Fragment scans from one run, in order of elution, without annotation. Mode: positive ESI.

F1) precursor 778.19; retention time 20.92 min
385.2733[33]  421.1798[16]  424.0921[24]  451.5520[16]  481.4857[14]  496.9980[21]  509.4059[18]  527.3333[37]
539.6087[19]  589.5366[19]  605.4654[47]  606.6025[100]  624.2913[34]  636.2419[21]  637.1550[29]  641.0250[34]
680.4449[16]  701.1017[18]  717.2546[34]  724.1147[21]  731.7806[61]  745.2029[37]  749.4022[45]  750.3510[14]
758.7038[40]  759.5483[89]  760.5413[36]  764.4013[30]

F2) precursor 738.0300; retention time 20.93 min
475.2866[8]  501.3357[8]  519.7120[12]  531.1770[9]  539.4161[10]  556.5667[10]  563.5190[15]  564.4517[38]
565.4667[100]  566.5245[13]  571.4343[11]  589.5218[9]  595.4648[14]  596.8008[14]  597.4370[9]  611.4980[46]
612.5303[10]  623.9136[10]  638.4087[19]  639.4764[35]  641.4278[12]  659.7238[11]  678.5064[16]  708.2471[8]
718.5153[12]  719.4350[64]  720.3427[28]  721.4244[12]

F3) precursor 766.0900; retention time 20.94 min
417.1982[1]  495.0413[1]  549.4737[1]  575.4146[89]  576.4734[55]  577.4113[4]  593.5960[2]  594.5871[4]
623.5563[4]  624.6546[2]  639.5425[3]  640.5136[1]  729.1651[3]  730.4140[2]  744.9639[1]  746.3081[24]
747.0882[100]  748.1356[19]  749.0451[3]

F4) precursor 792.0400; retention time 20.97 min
469.3056[15]  511.5773[10]  598.2802[15]  604.5338[10]  612.9260[10]  617.3848[11]  618.4109[11]  619.5131[10]
620.3651[10]  636.4203[12]  639.2460[29]  649.5545[19]  652.4423[11]  692.6946[11]  698.4533[16]  707.4704[14]
717.4965[12]  749.4361[15]  752.6641[14]  759.3819[21]  760.0835[18]  761.2311[19]  772.6255[46]  773.3683[100]
774.2872[32]  776.1174[11]  777.1569[19]  782.0266[19]

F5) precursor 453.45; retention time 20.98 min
209.1404[6]  210.1804[1]  226.1662[2]  228.1923[2]  322.2394[14]  323.3337[3]  336.2944[3]  340.1296[2]
435.3074[100]  436.3391[26]

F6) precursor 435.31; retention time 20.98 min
208.1081[3]  209.1256[26]  210.1901[8]  226.1658[25]  227.1407[5]  228.1056[3]  321.2589[9]  322.2251[100]
323.2747[17]  336.1726[33]  337.1924[6]  339.2730[6]  417.3160[16]  418.3270[4]

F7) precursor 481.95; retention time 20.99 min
155.0185[12]  253.0345[13]  269.2130[25]  303.1303[40]  309.0685[14]  342.2444[73]  352.6877[12]  381.2162[14]
385.6926[16]  391.0649[13]  395.7022[12]  411.4254[23]  420.2489[19]  425.1958[28]  436.3530[13]  437.2054[16]
446.2119[15]  451.4743[34]  452.9562[12]  454.1707[25]  455.1501[34]  463.3593[69]  464.2095[33]  466.3232[39]
467.1751[22]  468.1889[100]  471.7363[18]  480.3032[14]

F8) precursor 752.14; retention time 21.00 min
213.2684[1]  391.2446[1]  425.3817[2]  458.6653[1]  472.4086[2]  501.4508[1]  563.4876[100]  578.7161[1]
580.4440[21]  598.6254[3]  609.4068[4]  610.3890[3]  611.6566[3]  625.2806[9]  626.2872[4]  654.4222[1]
679.4891[1]  693.3954[3]  707.4503[3]  717.2838[6]  720.4647[1]  725.4621[2]  732.8138[3]  734.2875[14]
735.1229[32]

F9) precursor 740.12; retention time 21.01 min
265.2870[3]  389.0408[3]  428.2678[2]  489.1068[2]  503.2277[5]  541.6367[4]  549.5328[12]  550.5027[100]
567.4608[3]  568.4615[4]  586.2955[3]  589.6024[3]  597.4382[2]  598.4686[3]  605.9178[3]  606.5582[3]
608.0263[6]  641.2383[10]  642.6183[12]  643.3638[10]  653.1920[3]  659.7066[3]  678.3861[2]  720.5630[16]
721.6137[35]  722.2747[25]  723.3715[3]  726.1058[3]

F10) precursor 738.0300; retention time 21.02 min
354.3470[12]  398.1420[9]  440.2276[12]  472.4446[9]  501.3868[11]  539.1771[18]  548.3061[60]  549.5629[9]
564.4866[61]  565.5528[43]  586.8472[14]  595.4547[41]  604.2418[14]  609.0108[9]  610.6289[11]  611.4923[100]
638.5267[10]  641.5358[11]  651.0248[17]  656.1624[15]  656.7637[10]  662.2675[12]  695.3029[10]  705.3521[9]
718.4313[57]  719.5076[86]  720.3508[17]  726.1635[17]

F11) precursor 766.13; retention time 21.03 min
417.0655[3]  575.4676[78]  576.4699[80]  623.6824[1]  729.2905[4]  730.2725[3]  745.4354[2]  746.2311[7]
746.9854[100]  748.1002[37]

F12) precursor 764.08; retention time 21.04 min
373.1117[1]  415.2974[2]  461.5047[1]  549.2632[1]  559.5098[1]  573.4542[16]  575.4711[100]  583.3089[2]
584.8190[1]  590.7010[2]  591.7535[2]  595.4555[1]  620.1885[2]  621.5299[6]  623.5604[3]  637.6246[3]
638.7170[1]  639.5167[2]  676.1360[1]  703.2940[2]  714.4444[1]  729.4830[2]  743.2776[2]  743.9732[2]
744.9559[24]  745.8753[6]  746.5809[6]  747.2103[22]

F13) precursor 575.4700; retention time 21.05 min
177.2168[12]  219.0046[4]  237.1548[16]  245.3048[5]  247.1888[16]  263.1204[100]  265.2455[46]  292.8951[6]
301.3563[17]  313.2312[7]  319.2772[23]  501.7260[56]

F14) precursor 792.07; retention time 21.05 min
339.2980[9]  457.0577[10]  463.4490[11]  507.2014[11]  510.3897[14]  517.3668[28]  533.3933[18]  583.2578[11]
609.5283[12]  618.2335[17]  619.4961[39]  639.2578[60]  649.6263[23]  651.6596[11]  661.0319[9]  726.4922[13]
746.6853[9]  756.3132[13]  757.1456[20]  759.3986[33]  761.3994[10]  768.9166[12]  772.6191[46]  773.4445[100]
774.6326[29]  776.7757[10]  780.5427[23]  781.8582[16]

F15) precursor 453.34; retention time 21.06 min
209.0814[5]  210.1445[2]  226.1253[1]  227.2113[1]  228.1837[2]  322.2144[17]  323.2603[4]  336.2738[2]
340.2392[2]  341.2508[1]  435.3137[100]  436.3838[27]

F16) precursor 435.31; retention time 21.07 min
208.2101[4]  209.1012[20]  210.1916[7]  226.1335[19]  227.1279[4]  228.1546[3]  322.2898[100]  323.3157[13]
336.1234[27]  337.2495[4]  339.3210[6]  340.3745[1]  417.2416[10]  418.2962[3]

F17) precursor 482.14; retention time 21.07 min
195.0290[11]  236.8817[18]  269.1409[13]  330.2510[11]  352.3035[19]  353.3144[12]  363.2674[11]  366.2006[11]
383.4686[32]  387.0146[11]  410.1765[15]  417.3820[15]  421.2160[11]  432.6999[16]  436.3922[18]  439.1890[12]
450.0018[19]  451.0132[20]  452.5359[12]  453.4176[25]  454.4222[88]  455.2744[87]  463.3177[76]  464.6888[41]
465.4593[27]  466.4546[57]  467.3742[72]  468.2404[100]

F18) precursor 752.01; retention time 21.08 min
392.3762[9]  405.2459[15]  425.4187[8]  427.3196[9]  454.9218[7]  456.3812[9]  459.1438[7]  486.5726[10]
496.4341[10]  503.7310[8]  562.4866[100]  563.5685[84]  579.5934[14]  580.6494[49]  609.5617[13]  610.5284[18]
611.3806[10]  625.5892[48]  626.4549[15]  655.5723[19]  697.2705[10]  708.3980[7]  719.0572[13]  723.5425[8]
732.5057[11]  733.2604[53]  734.2902[66]  735.3718[27]

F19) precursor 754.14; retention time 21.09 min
563.4341[27]  564.4494[100]  580.5329[7]  581.6151[4]  598.7595[2]  718.4034[2]  734.3664[5]  735.1201[28]
736.0258[46]

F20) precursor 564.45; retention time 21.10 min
164.2095[11]  165.1259[5]  173.1700[2]  177.1176[4]  191.9835[5]  194.9420[2]  220.2101[10]  233.2228[54]
239.1562[44]  240.2190[10]  251.1907[100]  252.3121[54]  290.3253[1]  293.8676[11]  297.1597[18]  307.1490[45]
308.1695[17]  313.3361[26]  314.2534[32]  323.3883[6]  324.1866[6]  472.7366[9]  490.4441[6]  521.3244[4]
546.4976[6]

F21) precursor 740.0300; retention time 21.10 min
501.3222[1]  549.4472[25]  550.4744[100]  643.4169[1]  719.6614[2]  721.0552[27]  721.9300[34]

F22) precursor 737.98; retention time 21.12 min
359.2117[4]  406.3874[8]  414.5027[4]  478.4117[4]  527.1729[6]  540.4250[4]  545.5650[5]  547.5661[5]
548.3393[26]  555.3891[5]  557.2009[4]  557.8994[4]  564.5814[5]  565.4989[10]  566.6077[5]  569.4024[6]
595.7456[9]  603.6188[7]  611.4733[100]  612.5760[54]  622.7264[5]  638.5766[7]  641.5145[15]  704.3304[5]
705.4144[5]  718.6181[13]  719.7164[19]  721.5828[6]

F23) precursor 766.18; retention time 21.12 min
417.1005[1]  575.4882[58]  576.4545[100]  592.4969[2]  594.5121[2]  623.5563[2]  669.3827[1]  729.3503[2]
730.3243[4]  745.6845[2]  746.3082[5]  747.0678[73]  748.0818[49]

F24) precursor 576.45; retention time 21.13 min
160.1349[11]  161.1759[16]  162.8569[13]  175.1035[27]  177.1317[14]  215.2254[14]  233.2006[17]  237.1830[56]
239.1251[45]  249.3000[15]  251.2113[28]  252.2460[35]  263.2411[100]  264.2617[16]  265.2510[59]  266.1033[10]
272.1636[20]  291.9904[12]  307.3157[10]  312.3123[15]  313.2103[40]  314.1351[23]  319.3800[36]  320.3612[29]
321.2769[19]  340.2860[12]  483.4362[11]  502.6946[52]

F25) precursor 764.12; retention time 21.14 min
547.3878[3]  549.3990[2]  559.2206[2]  573.4368[54]  574.4474[85]  575.4686[100]  577.4852[2]  583.4653[2]
589.5682[2]  590.7006[2]  592.5794[4]  594.6859[2]  622.6431[2]  637.6498[3]  638.6285[3]  706.4256[3]
718.5688[2]  720.5970[3]  726.6149[2]  727.4865[3]  728.3295[3]  729.3820[3]  743.5067[2]  744.2784[3]
745.0556[75]  746.1360[44]  747.0181[61]  748.0805[4]

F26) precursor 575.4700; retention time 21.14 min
159.0730[14]  175.1774[84]  177.1563[29]  184.8774[29]  187.2155[37]  189.0699[26]  219.1226[16]  233.1832[89]
237.2720[25]  239.2111[28]  245.2418[42]  247.2049[47]  251.3012[100]  263.0399[26]  307.6730[32]  313.1793[62]
319.3077[72]  321.1330[15]  343.3246[11]  368.3300[17]  385.4105[35]  417.2917[48]  465.8203[39]  483.5147[66]
500.1611[33]  501.4200[88]  515.4080[35]  518.8616[13]

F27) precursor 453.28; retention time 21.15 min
209.0877[5]  226.1790[2]  228.2252[2]  322.2474[18]  323.2890[3]  336.1832[2]  340.2413[3]  341.3060[1]
435.3419[100]  436.3168[24]

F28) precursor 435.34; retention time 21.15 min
208.1564[3]  209.1037[22]  210.1181[6]  226.1279[18]  227.1737[3]  228.1182[3]  322.1974[100]  323.2509[12]
335.4078[2]  336.2062[18]  337.1454[3]  339.2349[7]  417.3131[10]  418.2656[2]

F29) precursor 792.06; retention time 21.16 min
395.3295[4]  519.4191[5]  526.3422[4]  530.2396[6]  547.3438[7]  555.5365[6]  561.6041[6]  575.4630[13]
577.4656[5]  584.5953[6]  603.4195[100]  623.8027[6]  639.2988[6]  649.9442[4]  693.4512[6]  747.5356[5]
748.7620[4]  756.5427[5]  758.5104[5]  760.5202[5]  766.8687[6]  772.5080[12]  773.3499[16]  774.6396[28]
775.2981[26]  778.7194[4]  780.1274[10]  792.0686[11]

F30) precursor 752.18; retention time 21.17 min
278.1180[1]  430.4349[1]  465.4466[1]  490.1913[1]  501.3372[2]  562.5362[8]  563.4345[100]  580.5615[10]
583.6702[2]  598.6719[3]  609.5388[3]  611.3099[2]  612.5470[3]  613.3793[2]  625.5528[7]  626.5090[3]
627.8696[1]  655.5622[1]  672.0878[2]  693.7878[2]  719.5098[4]  720.6558[1]  732.5450[2]  733.4114[3]
734.9371[30]  735.7311[2]

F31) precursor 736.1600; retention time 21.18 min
313.2679[3]  325.2211[9]  394.1541[2]  406.3054[3]  416.1863[2]  449.4384[3]  458.2750[2]  501.1714[6]
530.3203[3]  541.9702[3]  546.1839[2]  547.4641[59]  550.5392[3]  562.8077[6]  563.5281[100]  564.3232[10]
609.4225[35]  610.5182[30]  611.4942[19]  621.4473[2]  638.2870[10]  672.0229[3]  704.3795[3]  716.3390[3]
717.3199[20]  718.1058[9]  719.0610[17]  721.1443[3]

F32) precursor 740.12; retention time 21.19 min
549.4401[27]  550.4261[100]  704.3834[1]  719.9000[3]  720.9222[37]  721.9263[42]

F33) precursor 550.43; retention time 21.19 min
159.0384[3]  163.9439[6]  166.0847[3]  187.0865[5]  193.0793[4]  205.0688[2]  212.0324[8]  219.1439[45]
221.1723[2]  223.1295[5]  234.2230[8]  237.1407[100]  238.2221[84]  239.2637[32]  240.1813[26]  247.1561[11]
251.0817[13]  265.2188[6]  276.3279[4]  294.1336[2]  296.2725[4]  313.7448[4]  415.2464[3]  457.4741[5]
458.8807[5]  476.5438[12]

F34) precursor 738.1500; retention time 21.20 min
394.0126[1]  407.0498[1]  445.3502[1]  461.8606[1]  547.6847[9]  548.6721[47]  549.4706[100]  565.4771[3]
597.5627[2]  611.4771[22]  612.4841[8]  613.5106[3]  641.3702[1]  701.3351[2]  706.3759[1]  710.5642[1]
718.7477[7]  719.8454[33]  720.9230[36]  731.5313[2]

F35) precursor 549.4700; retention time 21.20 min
163.0638[5]  177.1441[3]  219.2682[31]  220.1940[10]  237.2530[100]  238.2698[28]  256.2847[7]  263.3000[6]
275.3265[7]  293.0135[8]  294.1730[29]  365.1200[4]  474.4227[11]

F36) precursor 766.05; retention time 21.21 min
405.2199[1]  417.2270[1]  575.4661[100]  576.4860[55]  592.5978[1]  729.2250[4]  730.3904[3]  746.3072[19]
747.0905[99]  748.2287[20]

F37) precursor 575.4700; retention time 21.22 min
175.0233[31]  205.0950[19]  235.1641[22]  237.2625[42]  238.0619[27]  239.1225[54]  245.3083[32]  251.2509[65]
252.1936[28]  261.1649[19]  263.2090[93]  264.1659[31]  265.2665[69]  266.1677[29]  293.2279[18]  307.2983[36]
311.3768[20]  318.6995[21]  320.3350[83]  321.3667[27]  324.1316[23]  325.2656[29]  483.6858[16]  484.5599[21]
501.5682[79]  502.4708[100]  520.0158[22]  539.5813[24]

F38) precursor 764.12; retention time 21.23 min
311.2607[1]  415.2440[1]  416.4098[3]  453.4379[1]  486.2559[2]  519.5123[1]  521.2106[1]  573.4322[23]
574.4308[29]  575.4367[100]  592.4802[2]  621.6693[2]  622.6541[1]  623.4102[2]  637.5099[2]  649.6266[1]
682.7419[1]  703.1917[2]  709.5610[2]  728.4373[3]  729.2758[3]  744.2693[8]  745.1242[28]  746.0305[20]
747.0126[40]

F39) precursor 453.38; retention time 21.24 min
209.1268[5]  210.1813[1]  226.1734[2]  228.1328[2]  322.2329[19]  323.3320[4]  336.1523[2]  340.2320[3]
341.2375[1]  435.2982[100]  436.3961[26]

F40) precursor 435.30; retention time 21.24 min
208.2431[5]  209.0970[24]  210.1454[8]  226.1840[17]  227.1773[4]  228.0854[3]  321.3598[14]  322.2160[100]
323.3224[19]  335.3734[1]  336.1633[19]  337.2882[3]  339.3665[8]  340.3135[1]  417.2795[9]  418.3692[4]

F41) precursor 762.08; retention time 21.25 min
282.8083[2]  324.1939[2]  415.1763[4]  431.3387[2]  447.3675[2]  485.7421[2]  523.4122[2]  524.1662[3]
545.0621[2]  559.0588[2]  561.6318[2]  565.2698[2]  573.3730[100]  582.8765[3]  588.7390[2]  589.5447[2]
601.4249[3]  619.5598[2]  635.5756[2]  637.6559[6]  675.4005[2]  726.8560[4]  727.7157[3]  733.6989[2]
737.9613[3]  743.2197[16]  744.9681[34]  745.6205[2]

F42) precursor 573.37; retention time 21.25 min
173.1865[22]  174.9799[42]  183.1206[6]  187.1349[5]  225.1240[14]  229.0134[9]  233.1747[20]  237.1289[17]
243.2408[35]  257.1623[10]  261.2296[31]  263.0940[23]  265.2828[24]  285.0805[48]  293.0926[27]  299.0787[11]
313.3495[100]  316.8719[85]  319.2912[20]  333.0209[21]  399.6714[6]  411.7484[7]  499.4066[34]  517.4114[36]

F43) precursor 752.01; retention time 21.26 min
447.1903[8]  501.4887[6]  561.6605[15]  562.4435[100]  563.3167[27]  580.7308[14]  581.3536[6]  589.3139[6]
596.7716[6]  598.4606[11]  609.4815[14]  610.5723[7]  611.4903[27]  625.4052[17]  626.5773[11]  655.3810[19]
672.3968[7]  693.0422[7]  708.5980[8]  710.0311[8]  715.6442[9]  719.9660[6]  723.4319[16]  724.1534[9]
732.5421[14]  733.3743[36]  734.1608[45]  735.1138[14]

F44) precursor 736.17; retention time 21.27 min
406.4859[1]  447.4095[1]  547.4435[100]  549.5447[2]  550.5171[1]  563.3660[10]  564.4380[3]  595.4487[1]
603.4890[1]  609.4931[21]  610.4625[14]  611.4205[22]  701.1763[4]  717.1002[4]  718.2139[8]  718.9394[42]

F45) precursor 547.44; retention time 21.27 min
163.1109[28]  167.1438[3]  177.0320[5]  191.0323[3]  203.2121[2]  237.1407[100]  237.7788[3]  247.2644[3]
309.3071[2]  313.2476[11]  361.1810[4]  473.3555[19]  489.2952[9]  531.7900[3]

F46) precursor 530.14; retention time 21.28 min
175.0984[1]  216.1918[1]  241.1655[7]  258.2465[3]  259.1388[20]  333.2778[18]  342.3127[1]  349.3536[2]
351.2488[100]  403.3120[1]  421.3506[2]  458.8939[3]  474.2254[1]  485.5287[1]  487.3060[4]  494.2701[7]
495.2868[21]  501.1531[11]  502.2094[7]  503.2745[45]  511.3812[3]  512.2918[7]  513.0655[31]  515.6057[1]
516.2563[2]  530.1442[2]

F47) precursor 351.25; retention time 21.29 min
120.9054[2]  130.9710[2]  135.1598[3]  145.1451[2]  147.0691[5]  157.1105[2]  159.1452[3]  161.1383[23]
163.1553[6]  171.0619[2]  173.1469[3]  175.0597[13]  177.0109[1]  185.0796[6]  187.0413[2]  189.0390[2]
199.1823[3]  203.0772[3]  217.0910[6]  231.2496[12]  240.1894[2]  241.1570[38]  251.0482[2]  259.1732[100]
277.2628[7]  295.2495[2]  309.1428[2]  333.1526[15]

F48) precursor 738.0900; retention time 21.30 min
358.0186[2]  464.5559[1]  482.1732[1]  501.4322[1]  520.2100[2]  547.6160[30]  548.4483[100]  549.4082[59]
564.5552[2]  595.2899[3]  597.4579[3]  603.5059[2]  605.6509[2]  610.4050[2]  611.4782[26]  612.5107[13]
613.5800[2]  641.4926[2]  648.2589[2]  666.2007[2]  689.2817[2]  693.0966[2]  702.3727[3]  717.3297[2]
718.8793[34]  720.0480[78]  721.0349[20]  721.8845[3]

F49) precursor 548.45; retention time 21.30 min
149.1842[23]  150.0610[12]  165.2142[5]  178.1454[6]  181.1794[9]  186.9364[4]  190.9759[15]  205.2407[7]
206.0246[5]  220.2563[18]  237.2545[100]  238.2673[96]  239.1128[14]  265.1386[20]  293.2346[47]  293.9211[17]
295.1429[11]  300.3278[9]  314.1736[16]  456.3282[12]  473.4863[64]  474.5710[49]  475.4749[12]

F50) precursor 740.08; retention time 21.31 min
549.4395[84]  550.5278[100]  566.5211[1]  613.5547[2]  641.4101[1]  718.4881[1]  719.6609[4]  720.2678[8]
720.9392[67]  721.9216[54]

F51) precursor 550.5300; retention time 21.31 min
153.0996[11]  163.2097[1]  164.9215[5]  178.2302[4]  179.1880[4]  191.1260[8]  203.1314[1]  219.1842[8]
219.9028[2]  235.9861[1]  237.2242[100]  238.1674[28]  239.1938[37]  239.9393[3]  248.9782[2]  257.0351[6]
265.1661[8]  276.2264[5]  293.1783[12]  293.8731[6]  295.2946[2]  311.1689[5]  312.1317[6]  334.1489[5]
362.1016[3]  475.4323[22]  514.1993[6]  534.1850[4]

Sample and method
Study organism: Uncultured marine microbial community
Instrument: LTQ
Study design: Intact polar lipids were extracted from marine particulate organic matter collected in the water column of a Pacific Ocean trench region. Runs are labelled by sampling depth and ionization mode.
Extract: intact polar lipids
Method: positive ionization, LTQ
Material: marine particulate organic matter
Setting: water column depth 140 m
Study: Intact Polar Lipids from Marine Particulate Org Surface
